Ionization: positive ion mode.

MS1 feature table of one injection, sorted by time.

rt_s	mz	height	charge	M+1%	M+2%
250	538.754	2.5e4	-	-	-
250	612.561	2.4e4	-	-	-
250	626.362	2.3e4	-	-	-
250	740.458	1.9e4	-	-	-
250	628.863	1.9e4	-	-	-
250	199.125	1.4e4	-	-	-
250	753.868	5.6e4	-	-	-
250	752.669	5.2e4	-	-	-
250	632.713	4.8e4	1	48	-
250	754.655	4.6e4	-	-	-
250	630.071	4.5e4	3	140	-
250	936.580	3.9e4	-	-	-
250	937.569	3.8e4	2	69	-
250	544.193	3.8e4	-	-	-
250	936.325	3.7e4	2	58	-
250	635.724	3.7e4	2	51	-
250	753.071	3.4e4	-	-	-
250	629.215	3.4e4	-	-	-
250	543.629	3.3e4	-	-	-
250	543.484	3.2e4	-	-	-
250	634.890	3.2e4	2	99	-
250	544.334	3.2e4	-	-	-
250	544.050	3.1e4	-	-	-
250	543.770	2.8e4	-	-	-
250	628.569	2.7e4	-	-	-
250	635.216	2.6e4	3	127	-
250	632.549	2.4e4	-	-	-
250	634.222	2.3e4	-	-	-
250	541.049	2.2e4	-	-	-
250	763.863	2.2e4	-	-	-
250	545.045	2.1e4	-	-	-
250	551.053	2.1e4	-	-	-
250	541.612	2.1e4	-	-	-
250	636.367	1.8e4	-	-	-
250	634.366	1.7e4	-	-	-
250	762.470	5.5e4	-	-	-
250	556.777	5.2e4	-	-	-
250	761.684	4.9e4	-	-	-
250	550.625	4.8e4	-	-	-
250	549.776	4.5e4	-	-	-
